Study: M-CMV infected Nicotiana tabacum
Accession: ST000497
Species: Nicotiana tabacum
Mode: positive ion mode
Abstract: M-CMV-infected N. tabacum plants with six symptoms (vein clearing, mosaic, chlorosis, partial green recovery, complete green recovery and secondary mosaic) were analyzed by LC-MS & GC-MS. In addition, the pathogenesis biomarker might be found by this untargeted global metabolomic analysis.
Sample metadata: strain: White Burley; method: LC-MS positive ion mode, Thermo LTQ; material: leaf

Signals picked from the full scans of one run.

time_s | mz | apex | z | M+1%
354 | 877.9 | 3.7e4 | - | -
354 | 642.1 | 2.9e4 | - | -
354 | 295.1 | 2.7e4 | - | -
354 | 936.9 | 2.6e4 | 1 | 91
354 | 853.6 | 2.2e4 | - | -
354 | 643.6 | 2.2e4 | 1 | 55
354 | 863.5 | 2.2e4 | - | -
354 | 683.5 | 1.6e4 | - | -
354 | 984.5 | 1.6e4 | - | -
354 | 300.5 | 1.4e4 | - | -
354 | 636.0 | 3.0e4 | - | -
354 | 861.7 | 1.9e4 | - | -
354 | 598.9 | 1.4e4 | - | -
354 | 935.0 | 1.3e4 | - | -
355 | 885.8 | 4.3e4 | - | -
355 | 704.3 | 2.2e4 | - | -
355 | 954.8 | 1.6e4 | - | -
355 | 892.8 | 1.4e4 | - | -
355 | 836.8 | 2.6e4 | - | -
355 | 599.3 | 2.1e4 | 1 | 38
355 | 432.3 | 2.0e4 | - | -
355 | 916.6 | 2.0e4 | - | -
355 | 659.8 | 1.4e4 | - | -
356 | 568.6 | 5.1e4 | 1 | 41
356 | 851.7 | 1.4e4 | - | -
356 | 811.8 | 2.7e4 | - | -
356 | 638.5 | 2.3e4 | 1 | 53
356 | 884.1 | 1.9e4 | - | -
357 | 637.6 | 3.0e4 | - | -
357 | 937.5 | 1.9e4 | - | -
357 | 667.8 | 1.7e4 | - | -
357 | 973.7 | 1.3e4 | 1 | 89
357 | 663.0 | 3.6e4 | - | -
357 | 122.8 | 2.5e4 | - | -
357 | 939.1 | 2.2e4 | - | -
357 | 955.7 | 1.9e4 | - | -
357 | 832.9 | 1.9e4 | - | -
358 | 903.8 | 6.6e4 | - | -
358 | 685.7 | 3.8e4 | 1 | 68
358 | 670.7 | 2.1e4 | - | -
358 | 284.5 | 5.6e4 | 1 | 23
358 | 672.9 | 4.1e4 | - | -
358 | 906.7 | 3.8e4 | - | -
358 | 957.8 | 2.8e4 | - | -
358 | 961.2 | 2.6e4 | - | -
358 | 658.9 | 2.5e4 | - | -
358 | 855.9 | 1.9e4 | - | -
358 | 226.6 | 1.8e4 | - | -
358 | 764.6 | 1.7e4 | - | -
358 | 863.7 | 1.6e4 | - | -
358 | 730.4 | 1.5e4 | - | -
358 | 679.6 | 6.1e4 | - | -
358 | 636.5 | 5.9e4 | - | -
358 | 887.4 | 3.3e4 | - | -
358 | 938.7 | 2.3e4 | - | -
358 | 704.6 | 1.8e4 | - | -
358 | 379.3 | 1.7e4 | - | -
359 | 961.9 | 5.1e4 | 1 | 65
359 | 865.4 | 3.1e4 | 1 | 57
359 | 882.1 | 1.6e4 | - | -
360 | 956.4 | 3.4e4 | - | -
360 | 408.1 | 2.0e4 | - | -
360 | 413.5 | 4.4e4 | 1 | 35
360 | 613.7 | 3.2e4 | 1 | 61
360 | 310.4 | 2.2e4 | - | -
361 | 933.9 | 3.0e4 | - | -
361 | 160.4 | 2.7e4 | - | -
361 | 686.3 | 1.9e4 | - | -
361 | 390.6 | 1.6e4 | - | -
361 | 864.8 | 1.4e4 | - | -
361 | 197.6 | 1.5e4 | - | -
362 | 886.9 | 3.4e4 | - | -
362 | 754.4 | 1.4e4 | - | -
362 | 740.3 | 7.5e4 | 1 | 33
362 | 778.8 | 2.3e4 | - | -
362 | 658.1 | 2.0e4 | - | -
362 | 815.1 | 7.2e4 | - | -
362 | 713.8 | 6.9e4 | - | -
362 | 359.4 | 1.8e4 | - | -
362 | 821.8 | 1.8e4 | - | -
362 | 696.7 | 1.5e4 | - | -
363 | 658.6 | 3.6e4 | - | -
363 | 303.4 | 3.0e4 | - | -
363 | 104.0 | 1.8e4 | - | -
363 | 216.4 | 1.8e4 | - | -
364 | 705.6 | 6.0e4 | - | -
364 | 880.9 | 4.9e4 | - | -
364 | 839.8 | 3.1e4 | - | -
364 | 635.9 | 2.9e4 | - | -
364 | 882.6 | 2.7e4 | - | -
364 | 834.8 | 2.7e4 | - | -
364 | 769.8 | 2.6e4 | - | -
364 | 640.3 | 2.6e4 | 1 | 53
364 | 670.4 | 2.4e4 | - | -
364 | 638.6 | 2.2e4 | - | -
364 | 823.9 | 2.1e4 | - | -
364 | 607.7 | 2.0e4 | 1 | 50
364 | 160.3 | 2.0e4 | - | -
364 | 937.8 | 2.0e4 | - | -
364 | 847.8 | 2.0e4 | - | -
364 | 870.5 | 1.7e4 | 1 | 66
364 | 200.2 | 1.7e4 | - | -
364 | 970.9 | 1.6e4 | - | -
364 | 849.8 | 4.8e4 | 1 | 86
364 | 928.7 | 4.0e4 | - | -
364 | 707.3 | 3.7e4 | - | -
364 | 876.9 | 3.1e4 | - | -
364 | 860.4 | 2.9e4 | - | -
364 | 628.4 | 2.8e4 | 1 | 42
364 | 668.0 | 2.7e4 | - | -
364 | 680.7 | 2.7e4 | - | -
364 | 980.5 | 2.4e4 | 1 | 89
364 | 704.4 | 2.2e4 | - | -
364 | 861.7 | 2.0e4 | - | -
364 | 666.5 | 1.8e4 | - | -
364 | 683.6 | 1.8e4 | - | -
364 | 894.9 | 1.7e4 | 1 | 85
364 | 647.7 | 1.7e4 | - | -
364 | 712.8 | 1.7e4 | - | -
364 | 896.5 | 1.4e4 | - | -
364 | 859.1 | 1.4e4 | - | -
364 | 642.6 | 1.4e4 | - | -
364 | 868.5 | 1.3e4 | - | -
365 | 912.4 | 7.2e4 | - | -
365 | 886.3 | 7.0e4 | - | -
365 | 649.9 | 6.2e4 | - | -
365 | 706.4 | 4.9e4 | - | -
365 | 907.4 | 4.4e4 | - | -
365 | 874.7 | 4.4e4 | - | -
365 | 906.7 | 4.3e4 | - | -
365 | 668.4 | 4.0e4 | 1 | 58
365 | 851.9 | 3.9e4 | 1 | 59
365 | 707.1 | 3.9e4 | 1 | 40
365 | 890.5 | 3.7e4 | 1 | 44
365 | 863.2 | 3.0e4 | 1 | 71
365 | 105.2 | 2.9e4 | - | -
365 | 336.4 | 2.7e4 | - | -
365 | 884.8 | 2.6e4 | - | -
365 | 898.8 | 2.5e4 | 1 | 66
365 | 367.4 | 2.5e4 | - | -
365 | 954.5 | 2.3e4 | - | -
365 | 711.8 | 2.3e4 | - | -
365 | 925.8 | 2.1e4 | 1 | 85
365 | 820.8 | 2.1e4 | - | -
365 | 846.2 | 2.0e4 | - | -
365 | 944.2 | 1.7e4 | - | -
365 | 923.9 | 1.6e4 | - | -
365 | 841.9 | 1.6e4 | - | -
365 | 209.2 | 1.4e4 | - | -
365 | 909.8 | 6.9e4 | - | -
365 | 664.5 | 5.2e4 | - | -
365 | 721.9 | 4.8e4 | 1 | 51
365 | 848.7 | 4.7e4 | - | -
365 | 932.8 | 3.7e4 | 1 | 53
365 | 822.7 | 3.3e4 | - | -
365 | 846.7 | 3.1e4 | - | -
365 | 702.6 | 3.1e4 | 1 | 47
365 | 836.8 | 2.6e4 | - | -
365 | 835.8 | 2.6e4 | - | -
365 | 682.8 | 2.3e4 | - | -
365 | 977.8 | 2.2e4 | 1 | 55
365 | 593.7 | 2.2e4 | 1 | 44
365 | 958.6 | 2.2e4 | 1 | 83
365 | 985.1 | 2.0e4 | 1 | 66
365 | 375.5 | 1.9e4 | - | -
365 | 667.5 | 1.7e4 | - | -
365 | 953.3 | 1.7e4 | - | -
365 | 646.0 | 1.7e4 | - | -
365 | 892.7 | 1.6e4 | - | -
365 | 234.1 | 1.6e4 | - | -
365 | 724.6 | 1.5e4 | - | -
365 | 855.6 | 1.5e4 | - | -
365 | 993.8 | 1.4e4 | - | -
365 | 786.0 | 1.3e4 | - | -
365 | 780.1 | 1.3e4 | - | -
365 | 975.8 | 1.3e4 | 1 | 87
365 | 885.5 | 4.9e4 | - | -
365 | 682.1 | 4.5e4 | - | -
365 | 671.2 | 4.4e4 | - | -
365 | 930.7 | 4.0e4 | - | -
365 | 369.5 | 3.6e4 | - | -
365 | 853.6 | 3.4e4 | - | -
365 | 367.6 | 3.0e4 | - | -
365 | 856.5 | 2.7e4 | - | -
365 | 968.0 | 2.7e4 | - | -
365 | 872.8 | 2.6e4 | - | -
365 | 883.7 | 2.5e4 | - | -
365 | 206.2 | 2.2e4 | - | -
365 | 918.7 | 2.2e4 | 1 | 90
365 | 832.8 | 2.1e4 | 1 | 66
365 | 834.1 | 2.0e4 | - | -
365 | 864.6 | 1.9e4 | - | -
365 | 920.9 | 1.9e4 | - | -
365 | 961.6 | 1.8e4 | - | -
365 | 842.7 | 1.8e4 | - | -
365 | 984.0 | 1.8e4 | - | -
365 | 781.8 | 1.7e4 | - | -
365 | 462.2 | 1.7e4 | - | -
365 | 896.8 | 1.5e4 | - | -
365 | 656.3 | 1.4e4 | - | -
